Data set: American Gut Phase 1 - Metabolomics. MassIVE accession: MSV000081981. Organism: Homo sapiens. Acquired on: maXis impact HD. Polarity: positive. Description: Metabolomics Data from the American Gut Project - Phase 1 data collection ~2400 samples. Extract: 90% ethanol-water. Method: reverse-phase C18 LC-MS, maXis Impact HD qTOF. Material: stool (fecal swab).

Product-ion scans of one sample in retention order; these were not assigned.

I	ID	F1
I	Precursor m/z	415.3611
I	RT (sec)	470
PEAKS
85.105=92
151.076=999
152.080=180
165.088=172
191.110=363
199.151=118
203.148=102
205.121=89
273.222=118
309.281=240

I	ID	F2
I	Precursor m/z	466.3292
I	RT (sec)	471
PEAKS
105.072=170
157.080=146
177.112=324
297.280=259
387.028=150
405.303=235
420.329=340
445.368=235
464.312=247
466.330=999

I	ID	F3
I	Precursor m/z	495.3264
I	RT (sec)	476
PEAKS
89.060=191
133.086=166
155.102=23
171.140=59
177.113=91
221.138=36
311.295=999
312.296=214
397.246=24
495.323=756

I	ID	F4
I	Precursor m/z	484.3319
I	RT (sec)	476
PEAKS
90.064=58
111.114=90
171.133=66
214.776=50
227.201=54
267.266=66
311.296=999
312.301=187
335.276=72
482.394=64

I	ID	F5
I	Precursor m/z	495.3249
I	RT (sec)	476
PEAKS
89.060=95
133.086=122
177.113=108
221.137=32
265.164=31
267.268=34
311.294=660
312.299=147
493.356=28
495.322=999

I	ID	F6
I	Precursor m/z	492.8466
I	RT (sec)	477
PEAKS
87.047=49
89.061=321
133.085=139
171.136=59
177.115=161
186.021=48
221.140=70
227.202=54
311.296=999
312.299=280

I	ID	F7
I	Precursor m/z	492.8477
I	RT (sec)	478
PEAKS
89.059=176
95.085=70
171.138=51
177.118=70
189.108=43
254.138=60
267.273=89
311.295=999
312.304=163
392.280=48

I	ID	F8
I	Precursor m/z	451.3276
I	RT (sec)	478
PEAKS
83.088=57
89.062=281
95.083=55
133.085=232
183.173=60
199.171=55
227.199=113
284.027=65
311.296=999
312.296=201

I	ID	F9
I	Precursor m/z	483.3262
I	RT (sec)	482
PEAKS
81.072=106
115.119=120
117.089=202
133.085=106
173.155=236
219.070=123
463.399=129
464.398=133
481.349=385
483.331=999

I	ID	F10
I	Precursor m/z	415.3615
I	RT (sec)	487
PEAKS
109.103=128
111.085=79
119.091=67
311.294=236
379.339=71
380.342=128
397.347=999
398.343=266
399.351=94
413.336=134

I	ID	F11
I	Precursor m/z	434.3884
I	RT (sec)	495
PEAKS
98.984=256
182.997=43
213.005=61
215.004=41
251.074=48
311.294=999
312.302=173
417.357=120
418.375=72
419.190=46

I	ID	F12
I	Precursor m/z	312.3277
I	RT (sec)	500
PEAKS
83.086=85
88.076=85
111.078=71
123.116=78
138.100=83
182.164=59
243.257=57
277.286=59
310.309=151
312.325=999

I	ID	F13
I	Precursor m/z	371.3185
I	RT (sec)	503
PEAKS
95.087=98
101.063=160
108.958=138
111.046=408
129.054=954
147.066=999
225.052=127
241.178=225
259.194=146
322.225=135

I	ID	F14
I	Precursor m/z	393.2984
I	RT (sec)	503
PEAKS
81.069=67
109.103=379
134.094=58
137.133=67
149.024=580
150.029=54
227.200=58
237.161=67
287.269=54
393.298=999

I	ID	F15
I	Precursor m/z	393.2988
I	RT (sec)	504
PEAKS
83.983=80
109.100=442
129.070=95
131.084=60
149.027=284
151.110=78
229.016=74
269.279=72
391.033=64
393.294=999

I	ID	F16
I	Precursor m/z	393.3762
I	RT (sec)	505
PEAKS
81.071=500
109.099=999
111.116=429
113.137=263
121.104=342
149.025=973
167.031=403
192.092=263
228.108=263
391.304=525

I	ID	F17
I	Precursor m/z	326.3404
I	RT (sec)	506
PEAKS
84.083=48
131.085=44
194.189=66
239.148=70
251.214=54
284.299=411
285.299=86
324.330=164
326.339=999

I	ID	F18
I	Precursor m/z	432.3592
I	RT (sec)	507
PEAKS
98.983=589
151.075=222
152.082=289
164.079=164
189.092=227
191.105=919
192.114=175
213.007=155
415.363=209
432.359=999

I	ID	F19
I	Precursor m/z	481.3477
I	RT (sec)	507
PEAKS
85.105=109
88.049=103
193.173=87
319.309=87
422.449=109
444.379=93
447.409=80
478.300=129
479.262=87
481.349=999

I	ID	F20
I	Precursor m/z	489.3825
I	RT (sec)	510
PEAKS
123.116=90
271.191=68
311.082=68
311.292=999
312.290=229
332.086=66
337.310=99
339.318=73
473.315=62
487.361=176

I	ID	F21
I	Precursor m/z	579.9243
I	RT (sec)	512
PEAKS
83.087=583
175.146=666
227.200=699
233.178=749
283.265=999
311.293=599
352.267=616
560.466=816
576.465=733
579.928=749

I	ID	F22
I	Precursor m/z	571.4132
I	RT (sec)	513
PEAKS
81.031=105
115.112=278
117.091=212
173.153=216
175.130=147
233.173=91
243.173=149
568.432=248
569.404=999
571.414=121

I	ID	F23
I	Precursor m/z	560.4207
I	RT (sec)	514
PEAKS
86.060=81
99.086=67
115.075=67
115.110=145
117.091=493
173.154=144
175.134=210
233.173=88
557.441=999
558.442=470

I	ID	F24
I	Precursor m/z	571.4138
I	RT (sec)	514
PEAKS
81.030=324
115.113=406
117.090=207
173.155=595
185.131=221
214.160=132
231.198=150
476.365=148
568.433=225
569.405=999

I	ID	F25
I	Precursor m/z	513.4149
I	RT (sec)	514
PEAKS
117.087=32
215.184=29
233.179=29
283.228=25
283.262=42
465.384=36
510.542=29
511.245=25
511.362=273
513.412=999

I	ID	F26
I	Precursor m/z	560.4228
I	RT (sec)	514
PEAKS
115.113=531
117.091=658
173.153=205
175.133=390
233.174=199
284.262=87
311.294=200
557.379=105
557.440=999
558.446=415

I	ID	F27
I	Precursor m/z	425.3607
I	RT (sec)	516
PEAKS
135.115=56
159.108=49
175.141=74
200.116=76
283.209=54
300.026=56
311.698=87
354.341=51
379.305=58
425.361=999

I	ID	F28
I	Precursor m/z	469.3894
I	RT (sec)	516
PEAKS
99.120=59
133.092=62
138.049=47
166.102=50
188.149=48
432.373=54
466.543=51
467.335=48
467.534=47
469.389=999

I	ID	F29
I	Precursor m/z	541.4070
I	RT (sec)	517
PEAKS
87.046=93
282.279=87
283.256=79
283.284=74
538.273=71
538.378=77
538.546=76
539.395=171
539.545=84
541.405=999

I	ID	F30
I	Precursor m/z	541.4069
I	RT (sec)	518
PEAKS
87.048=114
123.120=198
171.133=78
282.275=257
284.285=82
309.307=78
358.055=67
538.424=111
538.534=185
541.404=999

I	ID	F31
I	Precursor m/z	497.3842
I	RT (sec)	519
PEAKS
87.084=80
97.107=50
98.986=50
99.080=56
195.139=55
319.333=63
466.816=53
494.567=197
495.569=89
497.381=999

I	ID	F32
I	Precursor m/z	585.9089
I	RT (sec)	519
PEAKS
117.093=251
171.113=144
227.200=999
228.203=240
233.173=132
558.005=210
573.446=138
582.390=177
582.914=350
585.918=144

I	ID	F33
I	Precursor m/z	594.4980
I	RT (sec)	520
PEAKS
86.062=80
117.093=74
310.308=240
311.314=141
339.326=999
340.331=367
577.474=291
591.378=76
591.420=92
594.496=336

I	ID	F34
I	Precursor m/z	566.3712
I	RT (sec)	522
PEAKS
117.090=79
177.112=81
183.174=81
199.172=90
227.202=486
282.285=133
310.313=110
563.577=85
564.389=96
566.375=999

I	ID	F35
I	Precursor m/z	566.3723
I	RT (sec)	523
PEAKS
117.093=124
222.134=89
227.200=353
282.276=141
283.264=133
310.311=119
311.311=76
563.380=92
563.895=122
566.374=999

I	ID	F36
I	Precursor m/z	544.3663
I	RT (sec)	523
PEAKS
147.114=155
175.121=155
227.202=999
241.210=135
244.169=163
311.292=135
330.256=175
359.286=143
542.404=183
542.515=167

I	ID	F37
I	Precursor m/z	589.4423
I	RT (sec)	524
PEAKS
115.112=248
117.091=580
173.155=379
175.131=195
199.171=689
227.200=999
233.178=104
255.234=259
310.312=177
586.048=128

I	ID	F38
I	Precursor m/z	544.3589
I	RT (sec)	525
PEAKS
139.104=128
186.085=138
214.175=121
227.204=211
258.151=118
489.346=135
538.608=180
541.537=204
542.515=114
544.359=999

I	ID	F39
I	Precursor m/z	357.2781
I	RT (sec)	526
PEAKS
79.058=117
97.064=110
97.102=155
99.052=137
137.099=124
147.118=124
161.132=216
339.283=179
355.382=127
357.278=999

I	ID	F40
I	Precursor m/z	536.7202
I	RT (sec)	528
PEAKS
115.075=176
117.091=372
157.101=169
175.132=403
186.119=193
227.199=234
282.282=999
299.305=234
311.298=145
353.737=152

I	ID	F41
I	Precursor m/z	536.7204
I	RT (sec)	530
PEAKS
108.087=129
117.092=149
145.101=112
233.171=120
273.180=149
282.281=999
283.279=163
299.303=192
311.294=137
533.437=123

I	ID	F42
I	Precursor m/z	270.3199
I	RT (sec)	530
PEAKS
85.102=82
91.052=53
113.094=76
270.317=999

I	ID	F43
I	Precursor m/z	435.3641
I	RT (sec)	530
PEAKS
89.060=32
98.985=999
197.011=64
213.005=65
229.012=61
247.018=39
267.172=103
351.192=32
433.303=157
435.359=79

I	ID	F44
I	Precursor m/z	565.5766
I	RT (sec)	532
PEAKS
203.147=190
282.284=627
283.286=248
299.307=300
309.329=195
310.270=176
310.312=729
327.337=228
562.325=168
565.569=999

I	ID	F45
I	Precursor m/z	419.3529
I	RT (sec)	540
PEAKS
125.059=70
153.056=961
182.121=94
227.203=103
239.180=70
283.243=76
371.356=103
417.320=97
417.350=67
419.357=999

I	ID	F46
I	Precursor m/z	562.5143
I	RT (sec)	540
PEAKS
279.232=109
281.293=103
282.279=999
283.282=136
299.311=80
309.325=96
310.311=706
311.312=148
327.335=196
559.395=62

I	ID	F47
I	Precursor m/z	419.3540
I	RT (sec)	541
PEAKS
153.055=999
160.115=49
188.122=68
218.057=87
227.207=61
253.121=83
381.202=47
417.235=64
417.313=85
419.351=746

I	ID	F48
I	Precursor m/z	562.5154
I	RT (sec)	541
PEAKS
279.232=147
281.296=177
282.279=754
283.283=119
299.308=134
309.328=104
310.311=999
311.314=139
327.337=148
560.393=41

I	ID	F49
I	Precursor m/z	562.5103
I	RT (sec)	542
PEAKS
279.231=152
281.295=173
282.280=979
283.283=83
299.306=175
309.324=157
310.311=999
311.315=87
327.338=192
559.384=79

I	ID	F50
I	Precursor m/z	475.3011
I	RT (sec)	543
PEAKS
98.984=999
251.050=223
267.167=176
307.113=91
364.174=127
435.363=427
473.268=116
473.316=267
473.359=85
475.302=160

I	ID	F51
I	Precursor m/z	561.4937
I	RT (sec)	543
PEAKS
279.233=176
281.295=181
282.280=998
283.282=76
299.305=134
309.325=65
310.312=999
311.313=78
327.337=147
559.384=85

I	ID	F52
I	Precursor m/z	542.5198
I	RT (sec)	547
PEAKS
87.046=100
240.268=120
270.280=173
271.280=97
524.502=616
525.513=224
539.429=77
540.422=102
540.506=207
542.516=999

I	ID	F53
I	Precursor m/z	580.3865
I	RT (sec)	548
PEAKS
89.059=309
227.202=343
256.236=285
273.189=251
277.215=647
278.223=275
310.313=517
324.281=265
577.474=999
580.383=984

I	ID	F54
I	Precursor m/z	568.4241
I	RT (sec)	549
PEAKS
281.296=207
282.279=957
283.283=266
299.307=202
309.327=192
310.312=999
311.315=312
327.337=176
565.566=749
566.573=346

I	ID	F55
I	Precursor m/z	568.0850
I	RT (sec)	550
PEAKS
281.297=182
282.281=999
283.282=191
299.307=206
309.328=138
310.311=939
311.313=224
327.337=164
565.565=605
566.573=298

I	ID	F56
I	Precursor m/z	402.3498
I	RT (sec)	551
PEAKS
121.065=29
136.052=110
137.060=262
138.067=125
151.078=30
177.093=110
178.096=46
192.113=26
400.272=29
402.349=999

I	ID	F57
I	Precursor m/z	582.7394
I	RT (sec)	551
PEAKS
117.090=999
175.131=543
177.114=362
230.158=296
248.097=329
273.187=291
283.270=472
300.287=450
580.390=730
580.543=296

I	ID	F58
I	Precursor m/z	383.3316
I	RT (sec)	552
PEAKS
81.072=163
135.116=89
163.115=96
210.235=89
245.209=85
338.341=116
366.278=94
381.219=94
381.331=118
383.329=999

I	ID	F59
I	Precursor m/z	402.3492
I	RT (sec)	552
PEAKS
121.069=23
136.052=101
137.060=199
138.068=75
139.068=17
163.075=22
177.093=302
191.112=19
400.272=33
402.350=999

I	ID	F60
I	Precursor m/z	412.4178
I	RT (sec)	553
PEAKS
119.087=128
125.136=105
131.089=93
151.068=93
227.171=98
244.073=90
389.185=88
394.407=88
410.386=248
412.417=999

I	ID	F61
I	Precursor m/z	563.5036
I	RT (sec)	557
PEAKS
281.294=133
282.279=750
283.285=333
299.308=185
300.309=102
309.327=203
310.311=999
311.318=288
327.336=283
561.320=234

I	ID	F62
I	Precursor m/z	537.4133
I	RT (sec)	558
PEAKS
143.110=63
175.091=63
234.239=67
254.246=97
256.915=108
282.276=416
326.270=77
535.328=82
535.445=80
537.412=999

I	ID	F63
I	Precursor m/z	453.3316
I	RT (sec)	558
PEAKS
87.041=80
98.984=165
121.106=95
175.151=65
187.037=999
228.200=86
283.283=92
325.091=65
451.386=77
453.328=405

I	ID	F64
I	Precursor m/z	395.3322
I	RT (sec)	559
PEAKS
115.075=109
125.134=92
213.057=109
246.227=96
250.174=105
253.193=96
271.191=109
380.365=148
393.211=475
395.330=999

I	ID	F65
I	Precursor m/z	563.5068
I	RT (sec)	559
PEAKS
281.293=141
282.279=958
283.281=187
299.305=211
309.327=142
310.310=999
311.316=199
327.337=109
561.327=291
561.368=156

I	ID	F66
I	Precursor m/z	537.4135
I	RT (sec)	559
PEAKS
87.043=83
225.044=75
281.293=78
282.279=319
283.280=59
298.242=45
299.307=60
330.263=46
517.483=44
537.410=999

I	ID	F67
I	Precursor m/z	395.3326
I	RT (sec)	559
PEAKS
81.071=103
128.064=97
160.119=97
177.117=118
325.186=121
379.302=115
391.126=91
393.207=139
393.232=215
395.331=999

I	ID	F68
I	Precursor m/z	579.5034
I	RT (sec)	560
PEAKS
115.084=398
157.123=424
228.201=663
279.239=955
282.275=398
297.241=999
310.312=433
576.412=504
577.391=442
577.440=804

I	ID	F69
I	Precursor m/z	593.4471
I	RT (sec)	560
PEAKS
117.093=999
146.112=210
175.133=341
215.143=259
273.190=291
310.310=563
321.250=174
327.333=203
510.324=170
590.356=210

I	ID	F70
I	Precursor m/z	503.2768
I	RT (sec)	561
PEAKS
133.086=105
156.078=99
176.136=74
321.370=102
441.415=74
443.302=74
457.276=170
458.277=136
501.306=93
503.283=999

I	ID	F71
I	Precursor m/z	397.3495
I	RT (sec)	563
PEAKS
81.072=144
83.086=167
97.061=186
125.133=155
161.098=155
199.170=121
291.229=133
394.446=167
395.335=174
397.348=999

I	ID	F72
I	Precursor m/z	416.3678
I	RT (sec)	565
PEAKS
149.090=49
150.064=175
151.075=999
152.082=186
191.108=252
192.110=98
205.122=92
402.888=45
414.375=47
416.364=855

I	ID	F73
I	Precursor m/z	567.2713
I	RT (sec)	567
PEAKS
264.270=180
282.280=891
283.280=252
309.325=154
310.311=999
311.312=252
327.337=300
438.347=192
565.340=224
565.567=839

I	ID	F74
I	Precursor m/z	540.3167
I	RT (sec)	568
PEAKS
252.275=155
272.260=146
277.012=157
281.288=132
282.281=999
283.278=300
300.305=157
517.288=117
537.535=561
540.317=180

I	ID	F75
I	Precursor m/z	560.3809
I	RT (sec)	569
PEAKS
262.257=256
264.273=338
266.284=166
516.327=171
539.521=567
540.526=260
544.503=354
557.538=999
558.546=173
560.385=710

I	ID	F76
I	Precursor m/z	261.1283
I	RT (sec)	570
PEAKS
121.066=67
219.072=47
231.028=123
238.881=61
261.130=999

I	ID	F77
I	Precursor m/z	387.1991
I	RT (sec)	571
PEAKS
95.087=60
97.065=160
109.065=265
123.079=41
145.104=54
199.148=45
315.307=38
385.264=59
385.348=999
387.199=310

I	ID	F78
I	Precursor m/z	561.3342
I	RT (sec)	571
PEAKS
95.085=83
261.226=87
264.269=224
279.235=221
282.280=95
310.311=251
544.513=117
559.376=790
559.514=170
561.326=999

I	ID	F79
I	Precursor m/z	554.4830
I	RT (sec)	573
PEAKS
87.046=196
95.085=132
264.269=126
312.254=999
313.262=234
326.292=117
330.264=252
536.503=173
537.530=123
551.425=108

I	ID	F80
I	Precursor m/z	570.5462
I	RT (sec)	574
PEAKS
266.281=215
284.294=503
285.298=149
534.522=177
550.518=208
552.535=515
553.542=319
568.523=139
568.567=139
570.553=999

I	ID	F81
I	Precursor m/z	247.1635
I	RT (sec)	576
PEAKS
111.041=46
121.118=45
124.046=43
124.087=999
125.090=105
143.056=53
148.089=40
166.118=40
190.118=59
206.145=51

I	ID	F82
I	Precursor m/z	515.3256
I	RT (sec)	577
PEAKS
114.050=585
199.151=512
226.260=633
253.054=731
274.843=780
345.151=609
411.273=682
416.758=853
469.303=999
469.376=706

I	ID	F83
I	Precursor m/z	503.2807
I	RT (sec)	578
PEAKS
195.121=52
225.107=69
236.880=71
457.278=197
458.272=62
478.710=67
500.350=54
500.812=61
501.348=126
503.283=999

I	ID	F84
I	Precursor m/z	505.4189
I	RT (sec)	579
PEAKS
89.060=47
127.146=49
282.277=47
399.240=73
457.275=198
465.434=51
503.287=999
503.337=168
503.392=119
503.477=71

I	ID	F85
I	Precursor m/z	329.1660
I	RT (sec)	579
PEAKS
98.985=812
110.105=625
111.119=687
128.116=999
133.066=906
225.115=531
239.239=656
311.269=937
327.215=968

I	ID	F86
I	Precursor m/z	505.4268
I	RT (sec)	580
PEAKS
145.099=72
282.291=155
311.314=137
385.256=110
448.361=107
457.262=112
486.472=77
502.329=77
503.281=999
505.424=450

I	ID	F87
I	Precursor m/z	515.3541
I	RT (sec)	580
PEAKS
255.269=72
256.267=116
281.072=82
448.797=101
469.323=79
512.232=77
512.377=109
513.362=101
513.506=89
515.356=999

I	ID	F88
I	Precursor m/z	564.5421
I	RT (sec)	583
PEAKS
282.283=400
283.283=120
285.298=162
310.311=531
515.323=241
546.521=413
561.326=999
562.334=348
562.406=146
564.538=390

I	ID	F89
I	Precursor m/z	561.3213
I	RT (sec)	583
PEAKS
80.948=103
124.087=84
137.131=105
266.281=72
282.279=95
515.310=130
546.515=90
559.382=999
559.526=118
561.324=883

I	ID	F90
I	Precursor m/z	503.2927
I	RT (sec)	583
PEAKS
182.120=148
268.306=222
365.218=259
375.199=117
417.255=117
428.297=160
484.355=129
501.336=999
501.411=160
501.751=179

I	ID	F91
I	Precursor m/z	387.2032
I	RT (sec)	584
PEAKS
165.086=68
188.134=33
341.196=270
342.149=37
342.213=54
385.256=210
387.200=999

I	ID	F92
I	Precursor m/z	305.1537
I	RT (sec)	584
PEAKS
113.059=54
189.164=50
303.103=149
303.164=88
305.157=999

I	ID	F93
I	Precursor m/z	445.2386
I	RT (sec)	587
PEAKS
217.120=54
233.218=50
341.201=80
399.193=80
399.232=161
429.335=62
442.432=58
443.299=306
443.335=398
445.241=999

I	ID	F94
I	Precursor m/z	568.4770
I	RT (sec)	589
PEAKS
133.089=169
233.230=172
282.283=293
309.328=293
310.308=260
326.266=905
565.448=999
565.569=465
566.447=582
566.577=293

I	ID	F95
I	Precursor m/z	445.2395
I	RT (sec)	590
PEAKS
137.094=58
138.979=64
221.111=49
226.122=55
293.161=49
315.187=64
354.229=60
399.228=209
443.300=292
445.242=999

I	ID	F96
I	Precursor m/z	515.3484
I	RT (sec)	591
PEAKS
85.105=52
256.266=115
283.272=48
411.276=57
475.315=52
512.396=47
513.207=58
513.323=68
513.391=65
515.354=999

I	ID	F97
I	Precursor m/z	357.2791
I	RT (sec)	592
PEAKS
107.090=101
163.146=120
165.092=114
211.141=114
217.193=126
241.188=84
248.167=91
355.255=76
355.286=139
357.277=999

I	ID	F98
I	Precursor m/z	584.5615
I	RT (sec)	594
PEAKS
110.101=141
298.316=367
340.314=141
548.539=199
549.542=118
566.556=476
567.557=303
582.359=156
582.402=124
584.569=999

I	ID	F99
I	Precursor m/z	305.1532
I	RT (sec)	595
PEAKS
151.120=518
180.098=481
287.154=425
288.952=425
303.150=999

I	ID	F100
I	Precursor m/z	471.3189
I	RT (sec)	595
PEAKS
133.092=256
141.165=282
226.150=269
251.135=256
345.656=448
409.177=256
427.299=384
430.406=999
431.144=384
431.411=295

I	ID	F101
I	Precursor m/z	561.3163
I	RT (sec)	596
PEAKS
87.043=89
161.134=70
264.106=78
264.272=89
265.275=87
282.278=78
283.291=62
559.327=132
559.384=999
559.518=117

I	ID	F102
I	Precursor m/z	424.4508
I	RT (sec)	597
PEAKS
133.086=74
161.135=74
171.064=121
200.205=74
256.260=105
366.202=92
373.687=74
377.327=74
381.107=68
424.455=999

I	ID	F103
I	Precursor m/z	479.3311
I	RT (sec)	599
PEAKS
124.940=807
263.274=480
283.176=519
294.037=615
311.241=576
350.285=500
443.961=788
461.399=576
477.037=480
477.278=999

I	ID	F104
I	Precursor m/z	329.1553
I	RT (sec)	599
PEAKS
87.047=64
177.830=79
184.119=69
265.890=79
274.107=67
283.156=133
300.029=85
312.332=79
327.167=64
329.157=999

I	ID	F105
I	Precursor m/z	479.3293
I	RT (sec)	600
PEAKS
98.986=243
265.161=77
309.055=58
341.900=90
415.508=75
459.289=73
476.260=98
476.424=66
477.295=92
479.323=999

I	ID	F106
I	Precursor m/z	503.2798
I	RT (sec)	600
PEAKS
104.994=45
333.363=50
383.330=59
457.275=97
458.274=63
501.225=54
501.276=64
501.335=97
501.376=102
503.287=999

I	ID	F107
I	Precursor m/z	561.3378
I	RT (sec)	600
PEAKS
245.134=74
264.269=132
333.225=62
515.319=191
518.984=66
521.029=64
546.512=93
558.334=125
559.384=999
559.514=390

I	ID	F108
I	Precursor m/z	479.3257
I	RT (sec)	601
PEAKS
80.947=82
82.945=50
98.987=58
204.991=58
269.162=50
281.267=128
432.006=48
477.303=105
477.440=77
479.325=999

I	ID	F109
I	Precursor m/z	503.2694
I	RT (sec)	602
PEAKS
136.111=645
235.063=874
244.124=500
341.190=541
438.190=729
500.327=978
500.374=541
501.341=666
501.375=999
501.433=521

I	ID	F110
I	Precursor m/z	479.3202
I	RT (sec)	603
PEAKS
98.986=75
124.938=67
209.115=36
252.048=41
312.155=54
418.270=47
465.395=47
476.429=40
477.402=47
479.324=999

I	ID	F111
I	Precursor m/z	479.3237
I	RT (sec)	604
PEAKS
81.069=63
98.983=138
203.127=52
309.362=56
311.131=62
335.411=47
353.265=50
477.272=65
477.482=62
479.324=999

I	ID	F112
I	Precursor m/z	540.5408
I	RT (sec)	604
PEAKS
256.258=174
282.279=202
284.294=181
311.295=141
479.326=189
522.520=339
523.525=198
524.512=100
537.534=320
540.535=999

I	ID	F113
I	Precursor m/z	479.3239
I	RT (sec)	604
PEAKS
89.058=52
98.985=104
268.162=47
294.180=45
311.142=240
352.369=57
476.430=66
477.264=54
477.426=49
479.325=999

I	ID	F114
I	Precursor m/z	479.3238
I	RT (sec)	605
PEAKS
89.047=56
133.077=61
197.148=89
254.980=96
311.138=154
311.186=75
419.187=63
465.381=58
476.306=79
479.319=999

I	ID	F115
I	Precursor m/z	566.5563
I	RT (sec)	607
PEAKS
266.280=117
282.281=202
283.288=220
310.298=150
310.328=145
479.325=155
548.543=467
549.542=250
563.319=122
566.550=999

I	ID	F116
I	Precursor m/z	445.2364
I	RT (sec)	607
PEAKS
139.075=59
142.909=64
290.291=53
341.189=85
399.246=129
401.240=59
402.012=53
442.322=62
443.311=439
445.241=999

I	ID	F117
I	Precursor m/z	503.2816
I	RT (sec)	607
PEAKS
262.220=60
285.076=58
445.236=98
455.998=60
457.279=220
500.438=64
501.009=60
501.320=87
501.419=60
503.287=999

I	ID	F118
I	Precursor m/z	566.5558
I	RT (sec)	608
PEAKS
251.072=105
266.281=224
282.276=242
284.297=259
302.307=114
548.541=489
550.542=146
563.376=242
564.860=137
566.550=999
